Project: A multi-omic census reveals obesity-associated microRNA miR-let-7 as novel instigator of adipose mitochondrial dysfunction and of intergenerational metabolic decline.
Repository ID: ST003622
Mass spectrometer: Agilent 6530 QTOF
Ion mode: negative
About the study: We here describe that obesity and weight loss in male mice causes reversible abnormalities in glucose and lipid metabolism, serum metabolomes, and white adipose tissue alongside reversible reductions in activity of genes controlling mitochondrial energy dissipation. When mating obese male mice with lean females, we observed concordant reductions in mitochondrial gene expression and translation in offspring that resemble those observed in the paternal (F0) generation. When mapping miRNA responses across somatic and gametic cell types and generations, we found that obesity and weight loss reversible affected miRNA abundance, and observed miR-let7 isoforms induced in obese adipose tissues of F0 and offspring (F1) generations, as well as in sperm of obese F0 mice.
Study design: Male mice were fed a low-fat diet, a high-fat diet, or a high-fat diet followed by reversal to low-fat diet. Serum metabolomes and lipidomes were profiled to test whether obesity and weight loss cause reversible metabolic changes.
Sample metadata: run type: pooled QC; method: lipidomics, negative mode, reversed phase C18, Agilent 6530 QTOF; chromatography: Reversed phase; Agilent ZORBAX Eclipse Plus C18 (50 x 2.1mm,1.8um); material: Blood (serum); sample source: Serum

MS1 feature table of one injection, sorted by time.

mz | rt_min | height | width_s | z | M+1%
335.032 | 11.51 | 1.2e3 | 2 | - | -
256.236 | 11.51 | 1.1e3 | 2 | - | -
389.032 | 11.51 | 9.1e2 | 2 | - | -
447.023 | 11.52 | 1.2e3 | 1 | - | -
1037.018 | 11.52 | 9.3e2 | 10 | - | -
390.004 | 11.52 | 1.0e3 | 14 | - | -
113.071 | 11.53 | 1.3e3 | 5 | - | -
282.251 | 11.53 | 1.2e3 | 8 | - | -
305.164 | 11.54 | 1.7e3 | 1 | - | -
447.031 | 11.54 | 1.4e3 | 1 | - | -
101.002 | 11.54 | 1.3e3 | 3 | - | -
309.177 | 11.54 | 1.2e3 | 3 | - | -
376.101 | 11.55 | 1.1e3 | 8 | - | -
288.017 | 11.55 | 1.3e3 | 2 | - | -
238.995 | 11.55 | 9.2e2 | 7 | - | -
276.994 | 11.56 | 1.3e3 | 2 | - | -
198.975 | 11.56 | 1.2e3 | 11 | - | -
560.990 | 11.56 | 9.3e2 | 7 | - | -
253.032 | 11.56 | 1.2e3 | 1 | - | -
365.032 | 11.56 | 1.1e3 | 3 | - | -
321.001 | 11.56 | 1.7e3 | 12 | - | -
59.098 | 11.57 | 1.4e3 | 4 | - | -
353.204 | 11.57 | 1.2e3 | 16 | - | -
256.236 | 11.57 | 1.1e3 | 16 | - | -
389.290 | 11.57 | 9.3e2 | 18 | - | -
387.186 | 11.57 | 1.4e3 | 4 | - | -
341.110 | 11.57 | 1.1e3 | 14 | - | -
309.174 | 11.58 | 1.6e3 | 6 | - | -
325.183 | 11.58 | 9.3e2 | 11 | - | -
160.976 | 11.58 | 1.4e3 | 21 | - | -
256.239 | 11.58 | 1.2e3 | 2 | - | -
203.029 | 11.59 | 1.2e3 | 5 | - | -
356.964 | 11.59 | 9.1e2 | 3 | - | -
287.993 | 11.59 | 1.3e3 | 2 | - | -
440.996 | 11.59 | 9.9e2 | 13 | - | -
389.023 | 11.60 | 1.0e3 | 2 | - | -
217.123 | 11.60 | 1.1e3 | 3 | - | -
223.182 | 11.60 | 1.1e3 | 2 | - | -
321.004 | 11.61 | 1.5e3 | 3 | - | -
467.304 | 11.61 | 1.0e3 | 13 | - | -
